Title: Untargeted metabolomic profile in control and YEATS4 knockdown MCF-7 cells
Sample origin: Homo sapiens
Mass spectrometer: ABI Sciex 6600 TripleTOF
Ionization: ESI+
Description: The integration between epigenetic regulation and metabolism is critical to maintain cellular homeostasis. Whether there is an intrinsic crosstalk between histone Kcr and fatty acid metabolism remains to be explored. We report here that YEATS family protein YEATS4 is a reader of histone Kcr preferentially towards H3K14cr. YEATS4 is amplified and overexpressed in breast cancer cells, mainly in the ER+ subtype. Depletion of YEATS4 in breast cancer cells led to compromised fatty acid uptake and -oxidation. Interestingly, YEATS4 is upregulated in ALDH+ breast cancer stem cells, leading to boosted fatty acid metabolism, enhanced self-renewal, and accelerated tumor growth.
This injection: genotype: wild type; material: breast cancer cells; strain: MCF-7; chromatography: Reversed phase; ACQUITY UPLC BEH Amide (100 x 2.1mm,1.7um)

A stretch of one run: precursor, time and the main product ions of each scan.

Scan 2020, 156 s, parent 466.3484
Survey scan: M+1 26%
│ Product m/z │ Abundance │
│ 57.073 │ 3 │
│ 60.084 │ 9 │
│ 85.031 │ 23 │
│ 86.097 │ 7 │
│ 104.109 │ 35 │
│ 111.085 │ 3 │
│ 125.001 │ 3 │
│ 144.117 │ 3 │
│ 166.066 │ 3 │
│ 181.037 │ 7 │
│ 184.081 │ 9 │
│ 237.239 │ 4 │
│ 240.107 │ 16 │
│ 294.325 │ 6 │
│ 339.275 │ 6 │
│ 398.345 │ 36 │
│ 448.330 │ 4 │
│ 466.343 │ 100 │

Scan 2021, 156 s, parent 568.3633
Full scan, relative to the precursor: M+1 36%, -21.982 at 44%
│ Product m/z │ Abundance │
│ 184.079 │ 100 │
│ 240.109 │ 3 │
│ 466.356 │ 14 │
│ 550.354 │ 3 │
│ 568.362 │ 11 │

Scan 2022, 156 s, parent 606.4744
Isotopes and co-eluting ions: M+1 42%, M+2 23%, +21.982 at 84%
│ Product m/z │ Abundance │
│ 92.975 │ 3 │
│ 104.106 │ 35 │
│ 125.001 │ 6 │
│ 134.061 │ 3 │
│ 138.044 │ 3 │
│ 184.079 │ 68 │
│ 188.911 │ 3 │
│ 206.949 │ 3 │
│ 211.210 │ 3 │
│ 258.120 │ 6 │
│ 300.128 │ 3 │
│ 343.825 │ 3 │
│ 423.416 │ 3 │
│ 474.277 │ 3 │
│ 488.690 │ 3 │
│ 501.967 │ 3 │
│ 588.452 │ 9 │
│ 606.476 │ 100 │

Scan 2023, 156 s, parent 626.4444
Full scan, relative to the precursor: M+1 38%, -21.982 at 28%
│ Product m/z │ Abundance │
│ 60.084 │ 3 │
│ 86.009 │ 3 │
│ 104.108 │ 32 │
│ 124.989 │ 3 │
│ 166.035 │ 3 │
│ 184.081 │ 80 │
│ 204.869 │ 6 │
│ 234.868 │ 3 │
│ 239.944 │ 3 │
│ 240.107 │ 3 │
│ 258.109 │ 3 │
│ 267.065 │ 3 │
│ 272.794 │ 3 │
│ 274.793 │ 3 │
│ 588.466 │ 6 │
│ 606.483 │ 25 │
│ 608.440 │ 18 │
│ 626.441 │ 100 │

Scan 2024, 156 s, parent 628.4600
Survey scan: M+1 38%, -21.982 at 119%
│ Product m/z │ Abundance │
│ 104.112 │ 27 │
│ 133.091 │ 4 │
│ 162.059 │ 4 │
│ 177.123 │ 4 │
│ 184.079 │ 52 │
│ 185.081 │ 7 │
│ 186.085 │ 7 │
│ 240.914 │ 4 │
│ 290.818 │ 4 │
│ 543.174 │ 4 │
│ 551.364 │ 4 │
│ 563.498 │ 4 │
│ 569.395 │ 4 │
│ 596.285 │ 4 │
│ 608.440 │ 4 │
│ 610.462 │ 14 │
│ 626.452 │ 31 │
│ 628.462 │ 100 │

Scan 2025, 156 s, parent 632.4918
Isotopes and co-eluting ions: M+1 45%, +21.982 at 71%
│ Product m/z │ Abundance │
│ 46.050 │ 3 │
│ 86.097 │ 6 │
│ 104.109 │ 51 │
│ 159.996 │ 3 │
│ 184.079 │ 62 │
│ 289.038 │ 3 │
│ 373.356 │ 2 │
│ 373.761 │ 2 │
│ 376.366 │ 2 │
│ 377.747 │ 2 │
│ 507.125 │ 3 │
│ 544.426 │ 3 │
│ 597.421 │ 3 │
│ 602.675 │ 3 │
│ 610.417 │ 3 │
│ 614.476 │ 15 │
│ 628.469 │ 14 │
│ 632.488 │ 100 │

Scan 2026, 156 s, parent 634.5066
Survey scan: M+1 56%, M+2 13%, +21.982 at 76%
│ Product m/z │ Abundance │
│ 73.032 │ 3 │
│ 104.109 │ 24 │
│ 184.077 │ 30 │
│ 185.085 │ 3 │
│ 197.157 │ 3 │
│ 258.111 │ 3 │
│ 332.811 │ 3 │
│ 336.121 │ 3 │
│ 400.445 │ 2 │
│ 402.033 │ 2 │
│ 434.324 │ 3 │
│ 446.267 │ 3 │
│ 451.430 │ 3 │
│ 460.710 │ 3 │
│ 614.486 │ 3 │
│ 616.498 │ 17 │
│ 632.495 │ 24 │
│ 634.511 │ 100 │

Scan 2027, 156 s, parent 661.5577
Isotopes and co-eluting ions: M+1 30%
│ Product m/z │ Abundance │
│ 104.112 │ 4 │
│ 184.081 │ 100 │
│ 616.491 │ 4 │
│ 634.497 │ 12 │
│ 661.549 │ 14 │

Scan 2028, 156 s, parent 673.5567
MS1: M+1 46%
│ Product m/z │ Abundance │
│ 86.097 │ 3 │
│ 184.081 │ 100 │
│ 673.550 │ 12 │

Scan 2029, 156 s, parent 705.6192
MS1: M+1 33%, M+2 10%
│ Product m/z │ Abundance │
│ 184.079 │ 100 │
│ 185.081 │ 9 │
│ 705.614 │ 20 │

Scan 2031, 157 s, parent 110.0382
│ Product m/z │ Abundance │
│ 43.023 │ 43 │
│ 47.013 │ 43 │
│ 51.988 │ 43 │
│ 54.060 │ 43 │
│ 55.034 │ 43 │
│ 56.052 │ 50 │
│ 57.899 │ 43 │
│ 58.921 │ 43 │
│ 61.931 │ 43 │
│ 64.961 │ 43 │
│ 66.033 │ 50 │
│ 67.044 │ 43 │
│ 69.920 │ 43 │
│ 81.051 │ 43 │
│ 81.937 │ 43 │
│ 82.054 │ 43 │
│ 83.063 │ 100 │
│ 92.055 │ 50 │

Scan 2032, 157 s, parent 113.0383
│ Product m/z │ Abundance │
│ 40.020 │ 32 │
│ 41.041 │ 4 │
│ 42.035 │ 49 │
│ 43.017 │ 26 │
│ 44.014 │ 25 │
│ 47.982 │ 4 │
│ 50.080 │ 4 │
│ 53.002 │ 9 │
│ 53.998 │ 4 │
│ 67.032 │ 4 │
│ 68.017 │ 13 │
│ 69.013 │ 4 │
│ 70.030 │ 95 │
│ 81.037 │ 4 │
│ 83.061 │ 4 │
│ 95.031 │ 4 │
│ 96.009 │ 100 │
│ 113.037 │ 18 │

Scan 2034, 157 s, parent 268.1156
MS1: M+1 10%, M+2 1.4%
│ Product m/z │ Abundance │
│ 136.067 │ 100 │

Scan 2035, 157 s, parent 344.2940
│ Product m/z │ Abundance │
│ 85.030 │ 30 │
│ 136.067 │ 100 │
│ 144.108 │ 4 │

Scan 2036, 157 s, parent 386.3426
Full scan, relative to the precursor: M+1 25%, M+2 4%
│ Product m/z │ Abundance │
│ 60.085 │ 4 │
│ 85.031 │ 100 │
│ 136.068 │ 5 │
│ 144.102 │ 4 │
│ 327.263 │ 6 │
│ 386.339 │ 27 │

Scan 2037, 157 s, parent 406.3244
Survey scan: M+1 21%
│ Product m/z │ Abundance │
│ 59.901 │ 6 │
│ 71.075 │ 24 │
│ 72.085 │ 6 │
│ 83.087 │ 6 │
│ 85.031 │ 18 │
│ 86.097 │ 24 │
│ 98.987 │ 12 │
│ 104.111 │ 6 │
│ 111.121 │ 6 │
│ 114.040 │ 6 │
│ 125.006 │ 37 │
│ 136.064 │ 100 │
│ 137.067 │ 30 │
│ 138.064 │ 6 │
│ 166.064 │ 6 │
│ 184.081 │ 42 │
│ 270.129 │ 12 │
│ 386.342 │ 30 │

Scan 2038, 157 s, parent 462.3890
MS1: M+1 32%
│ Product m/z │ Abundance │
│ 60.084 │ 2 │
│ 73.050 │ 2 │
│ 86.096 │ 16 │
│ 96.923 │ 2 │
│ 112.907 │ 2 │
│ 114.067 │ 2 │
│ 125.006 │ 15 │
│ 136.064 │ 9 │
│ 137.046 │ 2 │
│ 147.067 │ 2 │
│ 184.083 │ 17 │
│ 207.032 │ 2 │
│ 223.073 │ 2 │
│ 260.025 │ 2 │
│ 341.032 │ 11 │
│ 406.319 │ 7 │
│ 429.109 │ 5 │
│ 462.395 │ 100 │

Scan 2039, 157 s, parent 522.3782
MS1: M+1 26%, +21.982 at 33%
│ Product m/z │ Abundance │
│ 184.079 │ 100 │
│ 522.379 │ 4 │

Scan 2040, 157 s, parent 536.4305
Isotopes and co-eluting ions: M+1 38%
│ Product m/z │ Abundance │
│ 104.112 │ 9 │
│ 125.000 │ 4 │
│ 147.071 │ 13 │
│ 149.049 │ 4 │
│ 181.031 │ 6 │
│ 184.077 │ 100 │
│ 221.088 │ 7 │
│ 223.071 │ 4 │
│ 240.112 │ 4 │
│ 281.063 │ 45 │
│ 299.082 │ 7 │
│ 326.976 │ 6 │
│ 341.040 │ 6 │
│ 415.054 │ 24 │
│ 503.124 │ 7 │
│ 522.392 │ 4 │
│ 536.435 │ 88 │

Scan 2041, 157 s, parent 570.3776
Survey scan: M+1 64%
│ Product m/z │ Abundance │
│ 86.096 │ 4 │
│ 147.073 │ 4 │
│ 184.079 │ 100 │
│ 281.063 │ 4 │
│ 536.442 │ 15 │
│ 552.368 │ 4 │
│ 570.375 │ 15 │

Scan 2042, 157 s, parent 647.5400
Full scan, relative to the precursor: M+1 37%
│ Product m/z │ Abundance │
│ 136.062 │ 5 │
│ 184.075 │ 100 │
│ 512.145 │ 5 │
│ 647.538 │ 13 │

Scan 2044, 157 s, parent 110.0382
│ Product m/z │ Abundance │
│ 46.990 │ 43 │
│ 47.932 │ 43 │
│ 48.912 │ 43 │
│ 54.038 │ 43 │
│ 55.030 │ 100 │
│ 56.051 │ 100 │
│ 58.969 │ 43 │
│ 59.911 │ 43 │
│ 60.955 │ 43 │
│ 63.071 │ 43 │
│ 64.033 │ 43 │
│ 64.980 │ 43 │
│ 66.887 │ 43 │
│ 67.064 │ 43 │
│ 81.046 │ 50 │
│ 82.058 │ 100 │
│ 83.060 │ 50 │
│ 93.044 │ 50 │

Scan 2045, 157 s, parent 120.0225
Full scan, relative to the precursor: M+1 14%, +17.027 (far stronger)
│ Product m/z │ Abundance │
│ 41.039 │ 33 │
│ 42.034 │ 29 │
│ 43.017 │ 33 │
│ 52.022 │ 33 │
│ 53.037 │ 33 │
│ 56.050 │ 67 │
│ 58.069 │ 67 │
│ 60.043 │ 33 │
│ 65.017 │ 67 │
│ 66.012 │ 33 │
│ 78.041 │ 33 │
│ 78.923 │ 33 │
│ 92.028 │ 33 │
│ 93.046 │ 100 │
│ 102.093 │ 67 │
│ 103.059 │ 33 │
│ 104.052 │ 33 │
│ 118.066 │ 33 │

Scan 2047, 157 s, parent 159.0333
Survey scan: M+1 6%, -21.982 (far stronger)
│ Product m/z │ Abundance │
│ 55.030 │ 35 │
│ 65.013 │ 4 │
│ 67.031 │ 9 │
│ 82.044 │ 26 │
│ 92.026 │ 10 │
│ 94.042 │ 37 │
│ 110.040 │ 72 │
│ 119.038 │ 91 │
│ 120.024 │ 7 │
│ 137.051 │ 100 │

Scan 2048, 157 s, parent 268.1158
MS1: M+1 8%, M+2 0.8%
│ Product m/z │ Abundance │
│ 136.067 │ 100 │

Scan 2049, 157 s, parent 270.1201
│ Product m/z │ Abundance │
│ 136.067 │ 100 │
│ 137.069 │ 5 │
│ 138.073 │ 3 │

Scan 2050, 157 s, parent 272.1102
│ Product m/z │ Abundance │
│ 136.067 │ 100 │

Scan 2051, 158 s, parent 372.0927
│ Product m/z │ Abundance │
│ 60.083 │ 10 │
│ 85.030 │ 100 │
│ 136.067 │ 85 │
│ 211.216 │ 4 │
│ 313.248 │ 5 │

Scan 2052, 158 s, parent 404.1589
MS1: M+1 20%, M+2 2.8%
│ Product m/z │ Abundance │
│ 136.067 │ 100 │
│ 268.114 │ 17 │

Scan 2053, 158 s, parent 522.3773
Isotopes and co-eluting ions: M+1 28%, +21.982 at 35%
│ Product m/z │ Abundance │
│ 136.067 │ 63 │
│ 184.079 │ 100 │
│ 268.118 │ 13 │

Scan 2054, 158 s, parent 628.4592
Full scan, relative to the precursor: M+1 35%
│ Product m/z │ Abundance │
│ 86.101 │ 4 │
│ 89.060 │ 4 │
│ 104.108 │ 35 │
│ 184.081 │ 100 │
│ 258.113 │ 4 │
│ 522.382 │ 9 │
│ 569.395 │ 4 │
│ 610.456 │ 8 │
│ 628.451 │ 80 │

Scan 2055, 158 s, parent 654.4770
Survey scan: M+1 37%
│ Product m/z │ Abundance │
│ 86.103 │ 5 │
│ 104.111 │ 19 │
│ 137.077 │ 5 │
│ 184.079 │ 43 │
│ 185.083 │ 5 │
│ 214.874 │ 5 │
│ 277.763 │ 5 │
│ 392.763 │ 5 │
│ 392.958 │ 5 │
│ 488.271 │ 4 │
│ 490.553 │ 4 │
│ 510.324 │ 5 │
│ 595.407 │ 10 │
│ 618.290 │ 10 │
│ 628.459 │ 34 │
│ 636.471 │ 19 │
│ 652.450 │ 10 │
│ 654.477 │ 100 │

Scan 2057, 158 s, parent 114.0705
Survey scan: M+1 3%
│ Product m/z │ Abundance │
│ 43.031 │ 12 │
│ 44.052 │ 100 │

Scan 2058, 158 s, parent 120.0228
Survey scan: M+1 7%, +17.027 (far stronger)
│ Product m/z │ Abundance │
│ 40.041 │ 17 │
│ 40.987 │ 17 │
│ 43.017 │ 20 │
│ 44.051 │ 100 │
│ 53.014 │ 20 │
│ 58.066 │ 60 │
│ 59.054 │ 20 │
│ 65.014 │ 20 │
│ 66.010 │ 20 │
│ 72.046 │ 40 │
│ 78.925 │ 20 │
│ 86.075 │ 40 │
│ 92.028 │ 20 │
│ 93.047 │ 40 │
│ 102.096 │ 40 │
│ 103.057 │ 20 │
│ 105.056 │ 20 │
│ 114.074 │ 60 │

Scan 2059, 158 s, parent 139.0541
│ Product m/z │ Abundance │
│ 55.030 │ 24 │
│ 56.035 │ 14 │
│ 57.029 │ 5 │
│ 65.013 │ 9 │
│ 68.033 │ 9 │
│ 82.045 │ 14 │
│ 83.040 │ 14 │
│ 92.026 │ 9 │
│ 94.038 │ 19 │
│ 95.041 │ 9 │
│ 96.044 │ 14 │
│ 111.045 │ 9 │
│ 112.040 │ 72 │
│ 119.039 │ 54 │
│ 120.046 │ 9 │
│ 121.046 │ 38 │
│ 122.102 │ 9 │
│ 139.057 │ 100 │

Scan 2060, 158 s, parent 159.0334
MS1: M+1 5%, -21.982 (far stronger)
│ Product m/z │ Abundance │
│ 43.019 │ 21 │
│ 45.056 │ 21 │
│ 50.035 │ 25 │
│ 55.032 │ 25 │
│ 56.032 │ 50 │
│ 64.906 │ 25 │
│ 69.017 │ 25 │
│ 76.930 │ 75 │
│ 93.034 │ 25 │
│ 95.066 │ 25 │
│ 96.044 │ 50 │
│ 111.036 │ 25 │
│ 112.053 │ 50 │
│ 115.057 │ 75 │
│ 130.064 │ 100 │
│ 131.069 │ 25 │
│ 132.080 │ 25 │
│ 139.057 │ 25 │

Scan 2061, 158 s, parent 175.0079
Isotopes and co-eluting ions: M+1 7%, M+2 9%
│ Product m/z │ Abundance │
│ 44.051 │ 8 │
│ 54.036 │ 4 │
│ 57.043 │ 4 │
│ 57.944 │ 4 │
│ 59.037 │ 4 │
│ 60.038 │ 4 │
│ 61.024 │ 4 │
│ 74.935 │ 8 │
│ 81.048 │ 4 │
│ 104.052 │ 13 │
│ 115.054 │ 4 │
│ 128.057 │ 4 │
│ 130.071 │ 100 │
│ 132.048 │ 44 │
│ 156.062 │ 4 │
│ 157.076 │ 8 │
│ 158.073 │ 4 │
│ 173.055 │ 4 │

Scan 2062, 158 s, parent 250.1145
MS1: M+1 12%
│ Product m/z │ Abundance │
│ 44.050 │ 7 │
│ 86.074 │ 4 │
│ 114.071 │ 100 │

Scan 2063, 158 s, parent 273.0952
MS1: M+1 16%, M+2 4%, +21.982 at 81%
│ Product m/z │ Abundance │
│ 114.071 │ 4 │
│ 137.051 │ 100 │

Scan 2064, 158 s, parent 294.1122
│ Product m/z │ Abundance │
│ 136.065 │ 26 │
│ 137.051 │ 100 │

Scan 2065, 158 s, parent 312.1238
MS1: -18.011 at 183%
│ Product m/z │ Abundance │
│ 99.025 │ 5 │
│ 101.042 │ 3 │
│ 136.065 │ 100 │
│ 141.036 │ 3 │
│ 159.050 │ 3 │
│ 180.076 │ 3 │
│ 188.825 │ 3 │
│ 312.127 │ 3 │

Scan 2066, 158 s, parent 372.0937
│ Product m/z │ Abundance │
│ 60.084 │ 8 │
│ 85.030 │ 100 │
│ 136.065 │ 30 │
│ 211.214 │ 3 │
│ 313.246 │ 6 │

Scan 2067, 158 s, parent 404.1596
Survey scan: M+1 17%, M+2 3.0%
│ Product m/z │ Abundance │
│ 136.067 │ 100 │
│ 268.114 │ 17 │

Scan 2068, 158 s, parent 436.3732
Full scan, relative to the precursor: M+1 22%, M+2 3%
│ Product m/z │ Abundance │
│ 60.083 │ 4 │
│ 86.099 │ 10 │
│ 125.002 │ 8 │
│ 136.067 │ 100 │
│ 184.081 │ 8 │
│ 268.116 │ 18 │
│ 436.374 │ 42 │

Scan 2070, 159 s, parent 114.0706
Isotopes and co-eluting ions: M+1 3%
│ Product m/z │ Abundance │
│ 43.031 │ 12 │
│ 44.051 │ 100 │

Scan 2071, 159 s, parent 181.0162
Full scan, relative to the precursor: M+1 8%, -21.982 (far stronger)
│ Product m/z │ Abundance │
│ 41.039 │ 6 │
│ 42.037 │ 7 │
│ 43.030 │ 14 │
│ 44.050 │ 44 │
│ 45.047 │ 14 │
│ 54.985 │ 7 │
│ 56.966 │ 7 │
│ 57.075 │ 7 │
│ 71.955 │ 14 │
│ 86.075 │ 7 │
│ 98.980 │ 100 │
│ 114.069 │ 28 │
│ 123.086 │ 7 │
│ 124.117 │ 7 │
│ 134.065 │ 14 │
│ 152.069 │ 7 │
│ 166.146 │ 7 │
│ 170.856 │ 7 │

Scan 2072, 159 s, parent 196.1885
│ Product m/z │ Abundance │
│ 42.032 │ 16 │
│ 43.028 │ 16 │
│ 44.050 │ 16 │
│ 55.034 │ 16 │
│ 59.063 │ 33 │
│ 60.057 │ 100 │
│ 69.073 │ 33 │
│ 73.031 │ 16 │
│ 82.948 │ 33 │
│ 83.063 │ 16 │
│ 84.056 │ 33 │
│ 97.062 │ 16 │
│ 98.075 │ 16 │
│ 98.979 │ 16 │
│ 110.100 │ 33 │
│ 137.054 │ 49 │
│ 138.058 │ 33 │
│ 152.152 │ 82 │

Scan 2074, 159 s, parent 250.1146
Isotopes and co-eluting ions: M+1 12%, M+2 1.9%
│ Product m/z │ Abundance │
│ 44.050 │ 7 │
│ 86.074 │ 4 │
│ 114.071 │ 100 │

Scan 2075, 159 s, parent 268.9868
│ Product m/z │ Abundance │
│ 114.071 │ 5 │
│ 136.067 │ 84 │
│ 137.069 │ 100 │

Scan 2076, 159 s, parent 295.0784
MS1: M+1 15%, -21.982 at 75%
│ Product m/z │ Abundance │
│ 136.064 │ 46 │
│ 137.070 │ 47 │
│ 159.032 │ 100 │

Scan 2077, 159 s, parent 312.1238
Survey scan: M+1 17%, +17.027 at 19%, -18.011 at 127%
│ Product m/z │ Abundance │
│ 99.028 │ 6 │
│ 119.042 │ 3 │
│ 129.034 │ 3 │
│ 136.067 │ 100 │
│ 141.036 │ 3 │
│ 159.031 │ 19 │

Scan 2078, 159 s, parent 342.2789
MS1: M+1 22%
│ Product m/z │ Abundance │
│ 60.083 │ 10 │
│ 68.984 │ 3 │
│ 81.068 │ 6 │
│ 83.086 │ 3 │
│ 85.030 │ 100 │
│ 87.047 │ 3 │
│ 97.074 │ 3 │
│ 102.850 │ 6 │
│ 110.979 │ 3 │
│ 123.120 │ 3 │
│ 136.064 │ 10 │
│ 143.029 │ 3 │
│ 144.105 │ 3 │
│ 146.850 │ 3 │
│ 147.062 │ 3 │
│ 161.984 │ 3 │
│ 163.158 │ 6 │
│ 174.016 │ 3 │

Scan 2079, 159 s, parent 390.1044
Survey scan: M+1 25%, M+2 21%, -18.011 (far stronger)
│ Product m/z │ Abundance │
│ 85.033 │ 12 │
│ 86.935 │ 4 │
│ 96.922 │ 4 │
│ 97.031 │ 8 │
│ 114.063 │ 4 │
│ 116.974 │ 4 │
│ 131.029 │ 4 │
│ 136.067 │ 100 │
│ 159.036 │ 8 │
│ 181.143 │ 4 │
│ 188.086 │ 4 │
│ 210.196 │ 8 │
│ 229.128 │ 3 │
│ 237.034 │ 4 │
│ 342.277 │ 4 │
│ 363.093 │ 4 │
│ 365.048 │ 8 │
│ 390.108 │ 8 │

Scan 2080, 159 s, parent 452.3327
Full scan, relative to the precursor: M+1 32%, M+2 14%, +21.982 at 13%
│ Product m/z │ Abundance │
│ 49.031 │ 4 │
│ 83.085 │ 7 │
│ 86.105 │ 14 │
│ 89.058 │ 4 │
│ 104.106 │ 14 │
│ 114.068 │ 11 │
│ 125.000 │ 7 │
│ 136.060 │ 7 │
│ 139.869 │ 4 │
│ 158.997 │ 4 │
│ 166.063 │ 4 │
│ 181.032 │ 7 │
│ 184.077 │ 11 │
│ 240.110 │ 7 │
│ 280.315 │ 7 │
│ 298.327 │ 7 │
│ 421.903 │ 7 │
│ 452.336 │ 100 │

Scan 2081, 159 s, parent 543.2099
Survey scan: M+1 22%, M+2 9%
│ Product m/z │ Abundance │
│ 136.067 │ 100 │
│ 184.081 │ 8 │
│ 276.095 │ 8 │
│ 390.141 │ 10 │
│ 408.149 │ 74 │
│ 543.218 │ 5 │

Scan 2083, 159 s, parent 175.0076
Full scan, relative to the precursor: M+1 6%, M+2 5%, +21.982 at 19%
│ Product m/z │ Abundance │
│ 42.910 │ 12 │
│ 45.069 │ 11 │
│ 51.950 │ 11 │
│ 56.967 │ 11 │
│ 57.896 │ 11 │
│ 58.063 │ 11 │
│ 59.079 │ 12 │
│ 60.901 │ 11 │
│ 77.096 │ 12 │
│ 82.928 │ 12 │
│ 103.052 │ 12 │
│ 104.056 │ 12 │
│ 105.036 │ 12 │
│ 128.057 │ 12 │
│ 130.072 │ 62 │
│ 132.049 │ 100 │
│ 157.073 │ 12 │
│ 158.070 │ 25 │

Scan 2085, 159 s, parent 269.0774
│ Product m/z │ Abundance │
│ 136.067 │ 82 │
│ 137.069 │ 100 │

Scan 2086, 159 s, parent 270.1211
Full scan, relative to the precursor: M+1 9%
│ Product m/z │ Abundance │
│ 136.065 │ 100 │
│ 137.067 │ 46 │
│ 138.068 │ 10 │

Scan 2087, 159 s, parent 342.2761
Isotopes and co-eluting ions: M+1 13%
│ Product m/z │ Abundance │
│ 45.061 │ 4 │
│ 57.035 │ 6 │
│ 60.083 │ 10 │
│ 81.070 │ 4 │
│ 85.033 │ 75 │
│ 95.086 │ 4 │
│ 107.090 │ 4 │
│ 110.976 │ 4 │
│ 121.103 │ 4 │
│ 136.065 │ 100 │
│ 137.069 │ 26 │
│ 138.069 │ 18 │
│ 144.105 │ 4 │
│ 157.052 │ 4 │
│ 163.153 │ 6 │
│ 181.168 │ 4 │
│ 283.200 │ 8 │
│ 342.279 │ 6 │

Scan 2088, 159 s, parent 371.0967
│ Product m/z │ Abundance │
│ 57.037 │ 6 │
│ 60.080 │ 8 │
│ 85.030 │ 87 │
│ 86.035 │ 22 │
│ 101.060 │ 11 │
│ 111.048 │ 14 │
│ 129.063 │ 11 │
│ 136.065 │ 100 │
│ 145.997 │ 6 │
│ 190.026 │ 8 │
│ 192.009 │ 6 │
